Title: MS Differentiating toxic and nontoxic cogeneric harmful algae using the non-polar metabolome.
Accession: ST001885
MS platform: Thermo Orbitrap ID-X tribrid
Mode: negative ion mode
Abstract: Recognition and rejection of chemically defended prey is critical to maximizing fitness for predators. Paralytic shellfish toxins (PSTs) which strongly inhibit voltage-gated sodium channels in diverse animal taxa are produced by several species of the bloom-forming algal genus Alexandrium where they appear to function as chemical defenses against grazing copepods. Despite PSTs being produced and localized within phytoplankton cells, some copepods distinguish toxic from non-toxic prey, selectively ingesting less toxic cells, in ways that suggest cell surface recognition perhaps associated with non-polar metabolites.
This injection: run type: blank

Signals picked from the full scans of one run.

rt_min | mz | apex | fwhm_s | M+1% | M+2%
11.16 | 625.110 | 8.1e4 | 101 | 43 | -
11.16 | 753.852 | 5.3e4 | 6 | - | -
11.16 | 451.039 | 4.7e4 | 6 | - | -
11.16 | 758.866 | 4.7e4 | 22 | - | -
11.17 | 339.007 | 4.1e4 | 6 | - | -
11.18 | 209.004 | 5.1e4 | 60 | - | -
11.18 | 613.029 | 4.6e4 | 68 | - | -
11.18 | 303.007 | 4.5e4 | 43 | - | -
11.18 | 319.001 | 4.5e4 | 4 | - | -
11.18 | 284.997 | 4.5e4 | 42 | - | -
11.18 | 761.061 | 4.2e4 | 5 | - | -
11.18 | 395.015 | 4.1e4 | 26 | - | -
11.19 | 645.035 | 5.5e4 | 29 | - | -
11.19 | 351.007 | 5.1e4 | 6 | - | -
11.19 | 563.032 | 4.8e4 | 12 | - | -
11.19 | 529.011 | 4.6e4 | 9 | - | -
11.20 | 415.021 | 5.6e4 | 26 | - | -
11.20 | 344.997 | 4.8e4 | 23 | - | -
11.20 | 254.987 | 4.4e4 | 44 | - | -
11.20 | 399.026 | 4.1e4 | 32 | - | -
11.21 | 288.992 | 5.6e4 | 27 | - | -
11.21 | 533.043 | 5.3e4 | 47 | - | -
11.21 | 356.998 | 4.9e4 | 14 | - | -
11.22 | 319.001 | 4.8e4 | 3 | - | -
11.22 | 629.023 | 4.8e4 | 12 | - | -
11.22 | 480.993 | 4.7e4 | 6 | - | -
11.23 | 298.996 | 6.7e4 | 11 | - | -
11.23 | 230.988 | 4.7e4 | 44 | - | -
11.23 | 262.995 | 4.3e4 | 4 | - | -
11.23 | 513.036 | 4.3e4 | 9 | - | -
11.23 | 807.046 | 4.0e4 | 5 | - | -
11.24 | 627.107 | 4.7e4 | 22 | - | -
11.24 | 240.929 | 4.2e4 | 6 | - | -
11.25 | 527.468 | 6.5e4 | 39 | - | -
11.25 | 671.090 | 5.6e4 | 77 | - | -
11.25 | 317.003 | 5.0e4 | 21 | - | -
11.25 | 575.052 | 4.5e4 | 14 | - | -
11.26 | 351.008 | 5.6e4 | 4 | - | -
11.26 | 262.995 | 4.8e4 | 3 | - | -
11.27 | 765.036 | 5.6e4 | 14 | - | -
11.27 | 445.012 | 5.3e4 | 27 | - | -
11.27 | 280.985 | 4.5e4 | 23 | - | -
11.27 | 347.013 | 4.4e4 | 31 | - | -
11.28 | 976.765 | 6.4e4 | 47 | - | -
11.28 | 693.034 | 5.2e4 | 28 | - | -
11.28 | 361.009 | 4.5e4 | 9 | - | -
11.28 | 481.030 | 4.3e4 | 24 | - | -
11.28 | 647.014 | 4.2e4 | 20 | - | -
11.28 | 503.015 | 4.2e4 | 12 | - | -
11.29 | 173.435 | 8.2e4 | 34 | - | -
11.29 | 427.021 | 5.1e4 | 22 | - | -
11.29 | 675.084 | 5.0e4 | 6 | - | -
11.29 | 559.020 | 4.2e4 | 6 | - | -
11.29 | 591.149 | 4.2e4 | 32 | - | -
11.30 | 570.836 | 7.3e4 | 28 | - | -
11.30 | 625.049 | 4.5e4 | 19 | - | -
11.30 | 336.993 | 4.2e4 | 23 | - | -
11.30 | 562.995 | 4.1e4 | 10 | - | -
11.30 | 363.024 | 4.1e4 | 6 | - | -
11.31 | 317.951 | 4.1e4 | 27 | - | -
11.32 | 651.026 | 5.8e4 | 40 | - | -
11.32 | 713.043 | 4.3e4 | 9 | - | -
11.32 | 186.999 | 4.3e4 | 4 | - | -
11.32 | 296.890 | 4.2e4 | 39 | - | -
11.33 | 356.998 | 5.4e4 | 8 | - | -
11.33 | 647.859 | 4.4e4 | 17 | - | -
11.33 | 380.998 | 4.3e4 | 7 | - | -
11.33 | 611.033 | 4.2e4 | 50 | - | -
11.33 | 659.014 | 4.2e4 | 7 | - | -
11.34 | 565.011 | 4.9e4 | 53 | - | -
11.34 | 394.995 | 4.6e4 | 9 | - | -
11.34 | 655.039 | 4.4e4 | 11 | - | -
11.34 | 379.020 | 4.1e4 | 27 | - | -
11.34 | 687.103 | 4.1e4 | 12 | - | -
11.34 | 641.123 | 4.6e4 | 7 | - | -
11.34 | 830.761 | 4.6e4 | 21 | - | -
11.34 | 399.006 | 4.0e4 | 12 | - | -
11.35 | 477.018 | 5.2e4 | 10 | - | -
11.35 | 256.986 | 4.7e4 | 44 | - | -
11.35 | 635.033 | 4.6e4 | 17 | - | -
11.35 | 245.004 | 4.5e4 | 14 | - | -
11.35 | 775.040 | 4.4e4 | 21 | - | -
11.35 | 383.014 | 4.2e4 | 31 | - | -
11.35 | 262.995 | 4.1e4 | 8 | - | -
11.36 | 351.008 | 5.8e4 | 7 | - | -
11.36 | 545.043 | 4.7e4 | 7 | - | -
11.36 | 599.033 | 4.4e4 | 24 | - | -
11.36 | 615.008 | 4.2e4 | 13 | - | -
11.36 | 545.006 | 4.1e4 | 23 | - | -
11.37 | 679.019 | 4.8e4 | 28 | - | -
11.37 | 665.041 | 4.7e4 | 22 | - | -
11.37 | 565.047 | 4.5e4 | 59 | - | -
11.37 | 743.033 | 4.3e4 | 16 | - | -
11.38 | 908.778 | 9.3e4 | 38 | - | -
11.38 | 339.008 | 6.1e4 | 10 | - | -
11.38 | 298.996 | 5.3e4 | 32 | - | -
11.38 | 495.009 | 4.9e4 | 14 | - | -
11.38 | 236.996 | 4.5e4 | 14 | - | -
11.38 | 825.036 | 4.5e4 | 19 | - | -
11.38 | 488.999 | 4.1e4 | 6 | - | -
11.39 | 497.005 | 4.6e4 | 21 | - | -
11.39 | 643.039 | 4.5e4 | 23 | - | -
11.39 | 319.001 | 4.2e4 | 7 | - | -
11.39 | 442.996 | 4.1e4 | 6 | - | -
11.40 | 444.891 | 1.0e5 | 106 | - | -
11.40 | 645.056 | 9.2e4 | 24 | - | -
11.40 | 331.002 | 5.7e4 | 32 | - | -
11.40 | 356.998 | 5.2e4 | 3 | - | -
11.40 | 583.529 | 4.5e4 | 18 | - | -
11.40 | 531.027 | 4.0e4 | 26 | - | -
11.41 | 527.873 | 4.8e4 | 4 | - | -
11.41 | 609.557 | 4.5e4 | 27 | - | -
11.42 | 257.052 | 5.6e4 | 50 | - | -
11.42 | 757.049 | 4.8e4 | 14 | - | -
11.42 | 374.989 | 4.7e4 | 26 | - | -
11.42 | 288.992 | 4.5e4 | 27 | - | -
11.42 | 727.039 | 4.3e4 | 24 | - | -
11.42 | 641.023 | 4.2e4 | 16 | - | -
11.43 | 549.018 | 4.9e4 | 28 | - | -
11.43 | 295.001 | 4.7e4 | 46 | - | -
11.43 | 779.051 | 4.3e4 | 13 | - | -
11.43 | 567.006 | 4.0e4 | 27 | - | -
11.44 | 389.005 | 5.3e4 | 65 | - | -
11.44 | 388.985 | 5.2e4 | 49 | - | -
11.44 | 351.008 | 5.1e4 | 11 | - | -
11.44 | 408.991 | 5.1e4 | 29 | - | -
11.44 | 354.999 | 5.0e4 | 26 | - | -
11.44 | 447.027 | 4.9e4 | 23 | - | -
11.44 | 497.025 | 4.6e4 | 25 | - | -
11.44 | 491.014 | 4.5e4 | 21 | - | -
11.44 | 490.995 | 4.4e4 | 18 | - | -
11.45 | 641.061 | 5.0e4 | 9 | - | -
11.45 | 559.020 | 4.2e4 | 16 | - | -
11.45 | 591.046 | 4.2e4 | 6 | - | -
11.46 | 356.998 | 7.2e4 | 5 | - | -
11.46 | 637.010 | 5.1e4 | 7 | - | -
11.46 | 615.027 | 4.7e4 | 33 | - | -
11.46 | 364.877 | 4.6e4 | 7 | - | -
11.46 | 377.004 | 4.5e4 | 22 | - | -
11.47 | 425.006 | 4.1e4 | 9 | - | -
11.47 | 271.002 | 4.1e4 | 11 | - | -
11.47 | 784.828 | 1.0e5 | 43 | - | -
11.47 | 173.436 | 7.0e4 | 6 | - | -
11.47 | 501.000 | 6.3e4 | 24 | - | -
11.47 | 655.077 | 4.8e4 | 42 | - | -
11.47 | 380.999 | 4.7e4 | 19 | - | -
11.47 | 829.048 | 4.7e4 | 15 | - | -
11.47 | 420.992 | 4.2e4 | 12 | - | -
11.47 | 399.007 | 4.1e4 | 7 | - | -
11.47 | 681.016 | 4.0e4 | 8 | - | -
11.48 | 537.902 | 6.1e4 | 17 | - | -
11.48 | 479.014 | 5.7e4 | 22 | - | -
11.48 | 1566.967 | 4.9e4 | 30 | - | -
11.48 | 463.002 | 4.7e4 | 49 | - | -
11.48 | 679.057 | 4.3e4 | 8 | - | -
11.49 | 277.011 | 4.1e4 | 9 | - | -
11.50 | 400.985 | 4.1e4 | 8 | - | -
11.51 | 262.995 | 5.2e4 | 4 | - | -
11.51 | 1366.980 | 4.6e4 | 51 | - | -
11.51 | 535.002 | 4.5e4 | 9 | - | -
11.51 | 499.436 | 4.5e4 | 10 | - | -
11.51 | 783.833 | 4.4e4 | 20 | - | -
11.51 | 613.092 | 4.2e4 | 30 | - | -
11.52 | 356.998 | 6.5e4 | 6 | - | -
11.52 | 337.029 | 5.0e4 | 19 | - | -
11.52 | 286.993 | 4.2e4 | 50 | - | -
11.52 | 197.963 | 4.1e4 | 11 | - | -
11.53 | 1665.957 | 7.2e4 | 24 | - | -
11.53 | 339.008 | 5.1e4 | 13 | - | -
11.53 | 713.042 | 4.1e4 | 8 | - | -
11.53 | 841.049 | 4.1e4 | 3 | - | -
11.53 | 675.046 | 4.0e4 | 17 | - | -
11.54 | 512.879 | 1.2e5 | 101 | - | -
11.54 | 529.031 | 4.8e4 | 15 | - | -
11.55 | 577.011 | 4.5e4 | 19 | - | -
11.57 | 651.026 | 5.4e4 | 17 | - | -
11.57 | 236.996 | 5.0e4 | 22 | - | -
11.57 | 655.077 | 4.7e4 | 8 | - | -
11.57 | 691.037 | 4.6e4 | 8 | - | -
11.57 | 579.007 | 4.2e4 | 8 | - | -
11.58 | 661.068 | 7.0e4 | 7 | - | -
11.58 | 344.997 | 5.0e4 | 12 | - | -
11.58 | 707.050 | 4.8e4 | 28 | - | -
11.58 | 832.758 | 4.5e4 | 6 | - | -
11.58 | 262.995 | 4.1e4 | 3 | - | -
11.59 | 401.005 | 5.6e4 | 14 | - | -
11.59 | 711.027 | 4.6e4 | 14 | - | -
11.59 | 394.995 | 4.3e4 | 20 | - | -
11.59 | 783.027 | 4.3e4 | 33 | - | -
11.59 | 691.020 | 4.2e4 | 22 | - | -
11.59 | 659.051 | 4.0e4 | 11 | - | -
11.59 | 647.014 | 4.5e4 | 8 | - | -
11.59 | 336.993 | 4.3e4 | 21 | - | -
11.59 | 421.011 | 4.0e4 | 15 | - | -
11.60 | 605.887 | 7.9e4 | 51 | - | -
11.60 | 547.022 | 5.8e4 | 51 | - | -
11.60 | 555.497 | 5.1e4 | 36 | - | -
11.60 | 747.045 | 4.7e4 | 25 | - | -
11.60 | 367.019 | 4.5e4 | 18 | - | -
11.60 | 326.988 | 4.4e4 | 55 | - | -
